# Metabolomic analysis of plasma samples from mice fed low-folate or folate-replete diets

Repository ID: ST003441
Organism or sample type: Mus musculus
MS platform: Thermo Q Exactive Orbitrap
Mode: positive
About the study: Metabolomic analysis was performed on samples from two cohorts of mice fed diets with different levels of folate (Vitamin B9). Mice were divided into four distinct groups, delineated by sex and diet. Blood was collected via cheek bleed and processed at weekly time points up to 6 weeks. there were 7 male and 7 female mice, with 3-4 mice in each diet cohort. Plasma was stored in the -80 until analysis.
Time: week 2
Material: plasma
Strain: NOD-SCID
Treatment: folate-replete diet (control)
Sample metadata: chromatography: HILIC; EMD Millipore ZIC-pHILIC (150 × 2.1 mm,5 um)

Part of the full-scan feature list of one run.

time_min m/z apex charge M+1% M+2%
9.93 813.682 2.1e5 - - -
9.95 160.074 9.6e5 - - -
9.95 200.103 9.4e5 - - -
9.95 130.098 9.0e5 - - -
9.95 89.055 6.2e5 - - -
9.95 710.876 5.4e5 - - -
9.95 158.093 4.6e5 - - -
9.95 142.050 4.1e5 - - -
9.95 873.429 3.9e5 - - -
9.95 181.058 3.8e5 - - -
9.95 750.489 3.7e5 - - -
9.95 165.114 3.5e5 - - -
9.95 149.057 3.4e5 - - -
9.95 237.911 2.6e5 - - -
9.97 387.190 1.0e6 1 19 -
9.97 246.145 7.0e5 - - -
9.97 744.681 5.2e5 - - -
9.97 155.107 3.6e5 - - -
9.97 395.162 3.3e5 - - -
9.97 236.041 2.4e5 - - -
9.97 189.114 2.3e5 - - -
9.97 327.008 2.2e5 - - -
9.97 205.082 1.9e5 - - -
9.97 271.090 1.8e5 - - -
9.97 84.285 1.8e5 - - -
9.99 262.051 4.7e5 - - -
9.99 159.085 4.3e5 - - -
9.99 206.055 3.5e5 - - -
9.99 176.113 3.2e5 - - -
9.99 332.193 2.7e5 - - -
9.99 125.000 1.8e5 - - -
10.01 744.726 4.8e5 - - -
10.01 652.341 3.7e5 - - -
10.01 968.695 2.3e5 - - -
10.01 186.124 2.2e5 - - -
10.02 715.901 2.9e5 - - -
10.02 781.813 2.5e5 - - -
10.02 873.629 2.4e5 - - -
10.02 212.013 2.0e5 - - -
10.02 123.055 2.0e5 - - -
10.02 244.129 2.0e5 - - -
10.04 285.119 7.1e5 - - -
10.04 750.536 2.6e5 - - -
10.04 682.085 2.5e5 - - -
10.04 853.747 1.9e5 - - -
10.04 683.134 1.8e5 - - -
10.06 357.122 3.2e5 - - -
10.06 98.060 3.2e5 - - -
10.06 968.807 2.4e5 - - -
10.06 130.159 2.1e5 - - -
10.06 173.154 1.7e5 - - -
10.06 241.155 1.5e5 - - -
10.06 100.076 1.5e5 - - -
10.06 311.095 1.3e5 - - -
10.10 92.046 6.1e5 - - -
10.10 184.058 5.2e5 - - -
10.10 183.019 5.0e5 - - -
10.10 212.105 3.8e5 - - -
10.10 121.045 3.6e5 - - -
10.10 74.096 3.5e5 - - -
10.10 178.009 2.2e5 - - -
10.10 716.286 1.7e5 - - -
10.10 330.073 1.2e5 - - -
10.12 716.103 3.0e5 - - -
10.12 750.246 2.7e5 - - -
10.12 873.529 2.7e5 - - -
10.12 202.180 2.5e5 - - -
10.12 715.757 1.9e5 - - -
10.12 262.140 1.5e5 - - -
10.14 714.326 3.0e5 - - -
10.14 803.291 2.8e5 - - -
10.14 714.370 1.8e5 - - -
10.16 173.021 4.5e5 - - -
10.16 98.984 3.5e5 - - -
10.16 708.326 2.2e5 - - -
10.16 333.140 1.9e5 - - -
10.16 381.079 1.8e5 - - -
10.16 216.985 1.5e5 - - -
10.16 271.104 1.3e5 - - -
10.18 103.955 3.7e5 - - -
10.18 195.003 3.5e5 - - -
10.18 152.047 3.1e5 - - -
10.18 683.270 2.8e5 - - -
10.18 270.101 2.6e5 - - -
10.18 822.960 2.2e5 - - -
10.20 360.150 2.6e5 - - -
10.20 910.263 2.6e5 - - -
10.20 803.348 2.2e5 - - -
10.22 710.784 2.2e5 - - -
10.22 205.118 2.0e5 - - -
10.22 366.108 1.5e5 - - -
10.22 132.102 1.2e5 - - -
10.24 750.295 3.4e5 - - -
10.24 653.561 2.6e5 - - -
10.24 716.236 2.5e5 - - -
10.26 853.370 3.1e5 - - -
10.26 310.113 1.9e5 - - -
10.26 150.027 1.7e5 - - -
10.26 136.022 1.5e5 - - -
10.28 263.160 3.4e5 - - -
10.28 781.556 2.9e5 - - -
10.28 260.070 2.5e5 - - -
10.28 203.223 1.7e5 - - -
10.28 257.149 1.6e5 - - -
10.28 109.076 1.0e5 - - -
10.30 166.071 5.5e5 - - -
10.30 714.232 2.6e5 - - -
10.30 749.942 2.0e5 - - -
10.30 123.964 1.9e5 - - -
10.30 423.183 1.2e5 - - -
10.32 314.075 5.8e5 - - -
10.32 104.110 4.0e5 - - -
10.32 233.150 2.7e5 - - -
10.32 320.083 2.6e5 - - -
10.32 182.084 2.5e5 - - -
10.32 758.829 2.4e5 - - -
10.32 681.900 2.4e5 - - -
10.32 290.020 2.3e5 - - -
10.32 652.388 2.1e5 - - -
10.32 853.498 2.1e5 - - -
10.32 873.730 1.9e5 - - -
10.32 303.130 1.7e5 - - -
10.32 259.092 1.6e5 - - -
10.32 710.966 1.3e5 - - -
10.32 713.468 1.2e5 - - -
10.34 192.033 5.2e5 - - -
10.34 216.014 3.5e5 - - -
10.34 527.158 3.0e5 - - -
10.34 234.025 2.8e5 - - -
10.34 683.314 2.6e5 - - -
10.34 329.005 2.4e5 - - -
10.34 968.585 2.3e5 - - -
10.34 716.330 2.2e5 - - -
10.34 105.954 2.1e5 - - -
10.34 109.101 2.0e5 - - -
10.34 105.104 1.9e5 - - -
10.34 217.155 1.7e5 - - -
10.34 125.090 1.5e5 - - -
10.34 277.116 1.4e5 - - -
10.34 142.050 1.4e5 - - -
10.36 803.290 4.3e5 - - -
10.36 146.027 3.0e5 - - -
10.36 227.064 2.6e5 - - -
10.36 188.056 2.6e5 - - -
10.36 288.119 2.2e5 - - -
10.36 365.207 1.9e5 - - -
10.36 136.048 1.5e5 - - -
10.38 744.488 6.3e5 - - -
10.38 327.127 6.2e5 - - -
10.38 803.408 3.5e5 - - -
10.38 652.431 2.5e5 - - -
10.38 237.996 1.6e5 - - -
10.38 193.134 1.5e5 - - -
10.38 251.054 1.3e5 - - -
10.40 140.118 2.4e5 - - -
10.40 679.792 1.9e5 - - -
10.40 139.050 1.7e5 - - -
10.40 676.127 1.2e5 - - -
10.42 744.584 4.1e5 - - -
10.42 710.740 1.9e5 - - -
10.42 710.829 1.8e5 - - -
10.42 324.845 1.6e5 - - -
10.42 97.991 1.3e5 - - -
10.42 231.124 9.9e4 - - -
10.44 176.067 9.2e5 - - -
10.44 332.156 6.0e5 - - -
10.44 751.546 1.9e5 - - -
10.44 652.345 1.7e5 - - -
10.44 212.015 1.7e5 - - -
10.44 142.086 1.2e5 - - -
10.44 142.098 1.2e5 - - -
10.44 129.066 1.0e5 - - -
10.46 715.757 3.3e5 - - -
10.46 822.855 2.1e5 - - -
10.46 445.165 1.7e5 - - -
10.48 228.196 3.4e5 - - -
10.48 123.040 3.2e5 - - -
10.48 832.584 2.5e5 - - -
10.48 853.841 2.0e5 - - -
10.48 873.529 1.9e5 - - -
10.48 193.095 1.2e5 - - -
10.48 751.444 1.2e5 - - -
10.50 128.954 4.2e5 - - -
10.50 853.433 2.7e5 - - -
10.50 853.620 2.2e5 - - -
10.50 405.199 2.2e5 - - -
10.50 968.472 2.1e5 - - -
10.50 262.151 1.7e5 - - -
10.50 323.181 1.3e5 - - -
10.52 758.774 2.1e5 - - -
10.52 252.049 1.4e5 - - -
10.54 744.534 4.2e5 - - -
10.54 121.966 3.8e5 - - -
10.54 145.986 2.7e5 - - -
10.54 710.785 2.3e5 - - -
10.54 758.719 2.3e5 - - -
10.54 751.345 2.3e5 - - -
10.54 236.073 2.3e5 - - -
10.54 744.776 2.3e5 - - -
10.54 168.138 2.2e5 - - -
10.54 396.916 2.0e5 - - -
10.54 203.053 1.8e5 - - -
10.54 854.091 1.6e5 - - -
10.54 391.960 1.5e5 - - -
10.54 265.112 1.2e5 - - -
10.54 261.121 1.1e5 - - -
10.56 314.123 1.8e5 - - -
10.56 875.231 1.7e5 - - -
10.56 255.065 1.3e5 - - -
10.56 163.133 1.2e5 - - -
10.58 331.147 2.5e5 - - -
10.60 284.121 5.0e5 - - -
10.60 803.525 2.4e5 - - -
10.60 653.651 1.6e5 - - -
10.60 273.144 1.3e5 - - -
10.60 154.044 1.2e5 - - -
10.62 291.155 5.5e5 - - -
10.62 781.611 2.5e5 - - -
10.62 247.129 2.3e5 - - -
10.62 683.373 2.1e5 - - -
10.62 803.467 1.4e5 - - -
10.64 271.027 6.2e5 - - -
10.64 231.098 3.8e5 - - -
10.64 278.987 2.7e5 - - -
10.64 102.091 2.2e5 - - -
10.64 854.216 2.2e5 - - -
10.64 257.074 2.1e5 - - -
10.64 284.995 1.9e5 - - -
10.64 265.009 1.4e5 - - -
10.66 267.020 5.3e5 - - -
10.66 683.575 2.1e5 - - -
10.66 251.041 1.5e5 - - -
10.66 287.001 1.3e5 - - -
10.66 261.156 1.3e5 - - -
10.68 353.192 2.5e5 - - -
10.68 710.740 2.4e5 - - -
10.68 787.661 1.9e5 - - -
10.68 781.913 1.5e5 - - -
10.68 247.034 1.3e5 - - -
10.70 190.993 7.4e5 - - -
10.70 212.106 3.9e5 - - -
10.70 781.762 2.2e5 - - -
10.70 142.026 2.1e5 - - -
10.70 212.109 2.0e5 - - -
10.72 232.140 7.2e5 - - -
10.72 298.137 3.7e5 - - -
10.72 147.113 3.0e5 - - -
10.72 233.161 1.9e5 - - -
10.72 854.091 1.7e5 - - -
10.72 735.572 1.4e5 - - -
10.72 284.085 1.3e5 - - -
10.74 232.165 4.1e5 - - -
10.74 803.230 2.7e5 - - -
10.74 194.129 1.3e5 - - -
10.76 219.134 6.1e5 - - -
10.76 716.148 2.5e5 - - -
10.76 233.150 1.8e5 - - -
10.76 683.223 1.7e5 - - -
10.76 212.012 1.5e5 - - -
10.76 311.095 1.5e5 - - -
10.78 133.061 2.0e5 - - -
10.78 290.269 1.6e5 - - -
10.80 308.091 5.4e5 - - -
10.80 221.077 3.6e5 - - -
10.80 300.891 1.5e5 - - -
10.82 87.399 1.9e5 - - -
10.82 803.524 1.4e5 - - -
10.84 814.686 2.0e5 - - -
10.85 759.304 3.4e5 - - -
10.89 176.961 8.1e5 - - -
10.89 336.894 3.9e5 - - -
10.89 758.414 3.6e5 - - -
10.89 256.928 3.5e5 - - -
10.89 416.860 2.5e5 - - -
10.89 438.841 1.7e5 - - -
10.91 212.087 3.7e5 - - -
10.91 278.909 3.3e5 - - -
10.91 358.876 2.6e5 - - -
10.91 223.075 2.1e5 - - -
10.93 254.939 1.7e5 - - -
10.93 798.835 1.6e5 - - -
10.93 262.907 1.5e5 - - -
10.95 757.584 2.6e5 - - -
10.99 781.809 3.0e5 - - -
11.03 755.196 2.7e5 - - -
11.03 814.625 2.6e5 - - -
11.05 380.857 3.9e5 - - -
11.07 212.139 3.2e5 - - -
11.09 316.127 2.3e5 - - -
11.09 310.113 2.3e5 - - -
11.09 793.817 2.1e5 - - -
11.11 873.382 3.1e5 - - -
11.13 142.948 4.4e5 - - -
11.13 218.150 3.3e5 - - -
11.15 212.106 2.8e5 - - -
11.15 775.841 1.9e5 - - -
11.17 755.659 5.8e5 - - -
11.19 347.179 6.7e5 - - -
11.19 755.551 4.7e5 - - -
11.21 776.591 4.3e5 - - -
11.21 715.752 2.7e5 - - -
11.21 716.511 2.6e5 - - -
11.25 291.155 7.4e5 - - -
11.25 716.884 6.6e5 - - -
11.25 735.803 6.4e5 - - -
11.25 300.891 2.2e5 - - -
11.27 755.632 6.5e5 - - -
11.27 755.684 5.1e5 - - -
11.27 873.233 2.2e5 - - -
11.29 796.754 4.4e5 - - -
11.31 798.871 4.7e5 - - -
11.31 234.145 3.5e5 - - -
11.31 873.483 2.8e5 - - -
11.33 175.144 8.6e5 - - -
11.33 205.118 7.6e5 - - -
11.34 291.130 8.5e5 - - -
11.34 822.105 4.1e5 - - -
11.34 776.595 3.9e5 - - -
11.34 796.952 3.0e5 - - -
11.36 798.755 9.6e5 - - -
11.38 798.639 5.8e5 - - -
11.38 798.842 4.5e5 - - -
11.38 717.037 4.0e5 - - -
11.38 776.817 3.7e5 - - -
11.38 847.132 3.5e5 - - -
11.40 405.161 4.8e5 - - -
11.40 291.119 4.4e5 - - -
11.40 220.925 2.1e5 - - -
11.44 822.368 5.1e5 - - -
11.44 776.653 3.5e5 - - -
11.44 873.605 3.4e5 - - -
11.46 776.703 4.9e5 - - -
11.46 698.963 1.7e5 - - -
11.48 735.830 4.1e5 - - -
11.48 798.784 3.5e5 - - -
11.52 242.642 2.2e5 - - -
11.54 212.087 2.1e5 - - -
11.56 434.106 2.9e5 - - -
11.56 452.080 2.3e5 - - -
11.58 431.102 5.1e5 - - -
11.60 822.220 3.7e5 - - -
11.60 798.670 2.8e5 - - -
11.62 277.103 9.9e5 - - -
11.62 798.897 3.9e5 - - -
11.62 735.640 3.3e5 - - -
11.62 822.188 3.0e5 - - -
11.62 847.041 2.3e5 - - -
11.62 212.105 2.0e5 - - -
11.64 392.055 3.6e5 - - -
11.64 290.146 3.4e5 - - -
11.64 798.607 2.3e5 - - -
11.64 821.325 1.8e5 - - -
11.66 814.626 1.9e5 - - -
11.68 755.685 3.9e5 - - -
11.70 298.137 3.8e5 - - -
11.72 754.984 2.0e5 - - -
11.74 433.204 1.5e5 - - -
11.76 798.731 3.3e5 - - -
11.76 138.055 3.1e5 - - -
11.76 772.585 1.3e5 - - -
11.80 212.104 2.0e5 - - -
11.80 400.244 1.3e5 - - -
11.82 262.140 7.2e5 - - -
11.82 290.087 2.1e5 - - -
11.82 405.198 1.9e5 - - -
11.82 220.925 1.8e5 - - -
11.82 735.377 1.6e5 - - -
11.84 194.988 1.4e5 - - -
11.84 189.113 1.2e5 - - -
11.86 147.076 1.3e5 - - -
11.90 822.276 3.0e5 - - -
11.90 716.910 2.8e5 - - -
11.90 136.022 1.0e5 - - -
11.92 235.080 1.9e5 - - -
11.94 755.633 2.0e5 - - -
11.94 832.583 1.6e5 - - -
11.96 218.150 5.0e5 - - -
11.96 205.155 2.0e5 - - -
11.96 276.975 1.2e5 - - -
12.00 201.984 4.7e5 - - -
12.00 157.170 2.4e5 - - -
12.00 901.721 2.2e5 - - -
12.02 147.113 9.0e5 - - -
12.02 129.102 3.7e5 - - -
12.04 130.086 9.2e5 - - -
12.04 755.608 3.5e5 - - -
12.06 809.585 2.6e5 - - -
12.06 780.551 2.0e5 - - -
12.08 310.087 6.4e5 - - -
12.08 307.083 3.8e5 - - -
12.08 635.140 3.0e5 - - -
12.08 641.148 2.9e5 - - -
12.08 123.055 1.2e5 - - -
12.10 150.027 1.4e5 - - -
12.12 735.813 1.5e5 - - -
12.16 250.051 5.0e5 - - -
12.16 128.953 2.4e5 - - -
12.18 873.477 4.0e5 - - -
12.18 904.589 2.2e5 - - -
12.18 212.105 2.2e5 - - -
